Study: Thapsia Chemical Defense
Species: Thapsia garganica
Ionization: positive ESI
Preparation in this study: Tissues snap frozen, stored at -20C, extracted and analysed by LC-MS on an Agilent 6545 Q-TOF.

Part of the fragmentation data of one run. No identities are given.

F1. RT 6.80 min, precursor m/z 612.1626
57.0706 ... 28, 73.0466 ... 56, 147.1747 ... 4, 160.8923 ... 6, 207.0307 ... 33, 207.1974 ... 3, 223.0636 ... 33, 266.9964 ... 29, 281.0504 ... 100, 281.3291 ... 5, 282.9370 ... 4, 355.0700 ... 48, 355.1290 ... 3, 356.3872 ... 7, 533.4677 ... 4, 603.6846 ... 6

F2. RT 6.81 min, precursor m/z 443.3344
117.2410 ... 45, 150.3296 ... 100, 232.2875 ... 25, 418.8322 ... 84, 443.3397 ... 92

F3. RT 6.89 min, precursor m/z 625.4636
247.2864 ... 3, 364.1067 ... 1, 427.7760 ... 1, 532.0288 ... 1, 621.1896 ... 2, 623.4421 ... 1, 625.4673 ... 100

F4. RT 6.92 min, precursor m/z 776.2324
45.0148 ... 8, 73.0473 ... 69, 107.0847 ... 8, 147.0671 ... 27, 149.0449 ... 19, 191.1080 ... 13, 203.1792 ... 15, 207.0331 ... 11, 221.0852 ... 7, 266.9973 ... 53, 267.9932 ... 9, 279.2285 ... 4, 281.0511 ... 56, 341.0183 ... 30, 346.9023 ... 4, 355.0706 ... 100, 538.3911 ... 4, 570.6693 ... 6

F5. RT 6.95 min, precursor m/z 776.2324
88.0737 ... 9, 123.8383 ... 18, 167.0565 ... 7, 223.0618 ... 15, 281.0512 ... 42, 341.0196 ... 11, 351.2137 ... 11, 355.0699 ... 47, 371.1004 ... 100, 372.1027 ... 14, 429.0871 ... 54, 445.1176 ... 71, 445.5107 ... 6, 501.5864 ... 5, 504.8234 ... 7, 519.1411 ... 11, 548.3753 ... 9, 725.1555 ... 7

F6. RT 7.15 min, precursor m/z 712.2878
281.0522 ... 19, 283.2763 ... 22, 307.1579 ... 49, 308.1591 ... 100, 341.0119 ... 17, 355.0671 ... 45, 356.2550 ... 20, 371.1017 ... 42, 381.1749 ... 18, 397.1195 ... 17, 398.1156 ... 21, 400.2800 ... 30, 429.0852 ... 50, 439.1670 ... 16, 444.2807 ... 17, 445.1177 ... 23, 452.7026 ... 19, 455.1920 ... 43

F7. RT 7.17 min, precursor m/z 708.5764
60.0442 ... 41, 101.0690 ... 8, 102.0708 ... 14, 102.0907 ... 100, 102.1404 ... 3, 186.2202 ... 3, 462.2505 ... 4

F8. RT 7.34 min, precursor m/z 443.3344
109.9705 ... 73, 443.3339 ... 100

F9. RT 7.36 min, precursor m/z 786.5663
88.0742 ... 29, 101.0694 ... 29, 102.0903 ... 100, 415.2714 ... 3, 488.1008 ... 12, 522.2938 ... 3, 573.4872 ... 4, 666.2664 ... 6, 733.6904 ... 5, 768.5576 ... 16, 786.5724 ... 23

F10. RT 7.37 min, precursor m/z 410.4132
87.0445 ... 21, 128.0222 ... 4, 186.2210 ... 80, 187.2239 ... 100, 195.1186 ... 12, 218.2539 ... 6, 383.0339 ... 4, 393.3446 ... 14

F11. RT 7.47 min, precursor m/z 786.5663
60.0421 ... 39, 101.0704 ... 79, 101.1019 ... 4, 102.0904 ... 100, 102.1137 ... 9, 313.2741 ... 23, 337.2698 ... 19, 471.3460 ... 15, 527.5587 ... 9, 575.5153 ... 25, 632.4713 ... 4, 740.4396 ... 44

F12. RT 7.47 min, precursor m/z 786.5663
60.0446 ... 100, 60.0848 ... 4, 102.0895 ... 29, 313.2754 ... 20, 337.2737 ... 27, 337.3308 ... 4, 575.4931 ... 5, 576.1053 ... 11, 581.4743 ... 5, 620.5176 ... 4, 666.4208 ... 28

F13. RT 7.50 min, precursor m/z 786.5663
102.0908 ... 100, 102.8745 ... 6, 186.2223 ... 43, 313.2722 ... 11, 355.2786 ... 68, 593.5134 ... 7, 690.9678 ... 10, 786.5717 ... 52

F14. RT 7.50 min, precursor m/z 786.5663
60.0423 ... 31, 61.0828 ... 19, 69.0472 ... 27, 101.0711 ... 100, 102.0911 ... 90, 102.1118 ... 11, 196.1857 ... 11, 279.2291 ... 13, 313.2740 ... 34, 337.2735 ... 20, 337.3051 ... 7, 364.3638 ... 7, 385.2341 ... 33, 411.3550 ... 16, 448.5265 ... 8, 505.3519 ... 37, 575.4995 ... 43, 683.0043 ... 14

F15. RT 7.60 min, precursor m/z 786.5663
60.0437 ... 73, 60.0822 ... 5, 102.0909 ... 100, 102.1301 ... 5, 103.0953 ... 37, 103.1166 ... 7, 337.2722 ... 21, 337.3075 ... 4

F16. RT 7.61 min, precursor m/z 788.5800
60.0439 ... 99, 101.0681 ... 22, 102.0900 ... 100, 102.1202 ... 5, 104.0932 ... 6, 242.7910 ... 5, 389.3359 ... 19, 504.7000 ... 3, 576.0239 ... 4, 746.9106 ... 4

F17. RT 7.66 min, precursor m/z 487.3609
336.0960 ... 9, 391.9857 ... 8, 484.2903 ... 8, 487.3641 ... 100

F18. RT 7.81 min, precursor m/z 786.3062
60.0439 ... 21, 149.0464 ... 38, 223.0608 ... 34, 250.1147 ... 19, 281.0466 ... 44, 299.2583 ... 22, 307.1593 ... 100, 310.2361 ... 34, 327.0030 ... 39, 341.0192 ... 28, 397.1165 ... 75, 412.3660 ... 18, 429.0861 ... 53, 430.0878 ... 23, 445.1170 ... 36, 455.1943 ... 21, 503.1100 ... 33, 513.2034 ... 58

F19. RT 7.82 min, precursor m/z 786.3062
59.0601 ... 21, 60.0433 ... 73, 73.0468 ... 77, 115.0772 ... 54, 147.0637 ... 18, 179.0006 ... 27, 207.0300 ... 45, 252.9857 ... 53, 263.1287 ... 48, 267.0010 ... 100, 281.0522 ... 55, 282.2011 ... 13, 307.1556 ... 38, 326.9993 ... 25, 327.0354 ... 32, 341.0187 ... 91, 355.0705 ... 16, 439.1587 ... 14

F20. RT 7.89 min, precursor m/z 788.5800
60.0438 ... 47, 60.0901 ... 11, 101.0697 ... 9, 102.0908 ... 100, 522.1447 ... 3, 748.2603 ... 3, 788.5801 ... 27

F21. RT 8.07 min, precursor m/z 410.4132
186.2213 ... 98, 187.2249 ... 100

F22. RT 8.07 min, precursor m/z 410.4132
41.0365 ... 9, 42.0410 ... 6, 74.0969 ... 13, 131.1615 ... 13, 186.2224 ... 100, 187.2269 ... 57

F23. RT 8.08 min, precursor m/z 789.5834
60.0439 ... 100, 60.0838 ... 4, 61.0466 ... 18, 102.1279 ... 4, 103.8690 ... 5, 177.1236 ... 11, 203.1783 ... 9, 341.0219 ... 5, 576.5065 ... 18

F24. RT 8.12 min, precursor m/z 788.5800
60.0205 ... 3, 60.0441 ... 34, 101.0704 ... 4, 102.0911 ... 100, 788.5834 ... 14

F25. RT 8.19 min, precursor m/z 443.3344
98.0668 ... 36, 98.0808 ... 9, 183.1292 ... 16, 307.3069 ... 14, 441.3981 ... 6, 443.3388 ... 100

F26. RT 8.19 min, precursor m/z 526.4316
133.0856 ... 15, 177.1122 ... 23, 177.1507 ... 3, 219.1241 ... 12, 219.1386 ... 4, 263.3137 ... 5, 283.1726 ... 23, 307.2818 ... 9, 327.2016 ... 100, 327.2682 ... 4, 328.7669 ... 6, 509.4031 ... 4, 526.4341 ... 86

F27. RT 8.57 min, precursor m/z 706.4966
44.0488 ... 4, 88.0747 ... 16, 327.0775 ... 5, 551.3245 ... 17, 552.3243 ... 4, 595.3937 ... 6, 607.3927 ... 46, 608.3901 ... 6, 663.4559 ... 100, 663.5551 ... 4, 664.2075 ... 4

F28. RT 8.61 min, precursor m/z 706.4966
88.0742 ... 13, 102.0904 ... 8, 577.5220 ... 4, 607.3939 ... 25, 608.3893 ... 4, 663.4533 ... 100, 664.4570 ... 10, 665.4048 ... 3

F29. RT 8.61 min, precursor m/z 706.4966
60.0431 ... 14, 109.0999 ... 5, 327.0794 ... 6, 383.1466 ... 3, 439.2015 ... 58, 439.8726 ... 4, 492.4922 ... 4, 495.1509 ... 7, 495.2646 ... 100, 495.3568 ... 3, 551.3280 ... 47, 551.5854 ... 6, 607.3950 ... 16, 608.0146 ... 10

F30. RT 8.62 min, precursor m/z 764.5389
60.0441 ... 35, 101.0709 ... 5, 102.0914 ... 100, 764.5381 ... 43

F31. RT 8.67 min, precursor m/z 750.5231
88.0745 ... 55, 111.1165 ... 18, 381.3510 ... 19, 381.3917 ... 3, 523.2440 ... 2, 612.2148 ... 6, 750.5173 ... 100

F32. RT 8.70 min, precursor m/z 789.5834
60.0436 ... 100, 61.0458 ... 13, 62.0489 ... 20, 102.0907 ... 12, 311.2075 ... 6

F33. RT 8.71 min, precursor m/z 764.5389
60.0441 ... 23, 102.0909 ... 100, 102.1404 ... 3, 420.2594 ... 3, 663.4565 ... 4, 764.5395 ... 32

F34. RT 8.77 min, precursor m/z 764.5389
60.0441 ... 13, 101.0720 ... 16, 102.0911 ... 100, 102.1286 ... 12, 617.4559 ... 3, 764.5338 ... 31

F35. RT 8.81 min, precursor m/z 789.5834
60.0441 ... 69, 60.0742 ... 4, 101.0697 ... 12, 102.0905 ... 100, 102.1421 ... 3

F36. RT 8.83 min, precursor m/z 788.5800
60.0442 ... 42, 88.0760 ... 4, 102.0911 ... 100, 102.1301 ... 3, 103.0936 ... 4, 104.0697 ... 5, 573.0287 ... 3, 770.6279 ... 4, 788.5786 ... 31

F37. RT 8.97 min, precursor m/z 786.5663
60.0450 ... 30, 100.1103 ... 11, 101.0698 ... 13, 102.0909 ... 100, 102.1425 ... 4, 413.3387 ... 6, 447.3120 ... 3, 622.4531 ... 4, 786.5611 ... 23

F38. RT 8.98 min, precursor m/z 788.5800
60.0441 ... 37, 102.0911 ... 100, 788.5775 ... 20

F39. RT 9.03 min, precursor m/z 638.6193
43.0168 ... 13, 60.0442 ... 100, 60.0869 ... 7, 102.0903 ... 20, 282.2784 ... 5, 283.2372 ... 3, 299.3044 ... 8

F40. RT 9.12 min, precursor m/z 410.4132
186.2223 ... 100, 187.2239 ... 77, 188.2270 ... 31, 393.3266 ... 15

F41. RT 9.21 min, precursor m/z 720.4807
60.0449 ... 100, 101.0715 ... 13, 102.0916 ... 76

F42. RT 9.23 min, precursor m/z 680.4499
60.0435 ... 100, 60.0814 ... 3, 60.9436 ... 5, 61.0479 ... 18, 102.0661 ... 7, 102.0908 ... 61, 223.8652 ... 3

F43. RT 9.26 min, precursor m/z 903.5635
99.0424 ... 26, 459.2245 ... 69, 460.2261 ... 21, 505.2245 ... 21, 515.2426 ... 21, 516.2526 ... 27, 519.2361 ... 45, 520.2489 ... 94, 531.2381 ... 19, 574.2451 ... 27, 575.2639 ... 38, 593.2765 ... 41, 606.2863 ... 79, 661.3008 ... 27, 745.3922 ... 19, 885.5643 ... 35, 886.5530 ... 77, 903.5686 ... 100

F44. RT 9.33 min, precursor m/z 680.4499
60.0433 ... 30, 102.0913 ... 100, 102.1298 ... 4, 292.1782 ... 8, 680.4510 ... 17

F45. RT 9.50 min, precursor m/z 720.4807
60.0434 ... 100, 60.0830 ... 3, 102.0907 ... 94, 487.3449 ... 4, 591.5232 ... 22, 702.7686 ... 7

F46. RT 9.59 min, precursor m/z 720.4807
59.9428 ... 7, 60.0438 ... 99, 60.0838 ... 4, 88.9444 ... 3, 102.0911 ... 100, 103.0922 ... 5

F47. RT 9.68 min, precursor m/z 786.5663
60.0441 ... 33, 102.0910 ... 100, 102.1298 ... 7, 786.5698 ... 7

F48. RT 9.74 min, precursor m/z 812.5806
60.0439 ... 38, 102.0910 ... 100, 812.5800 ... 21
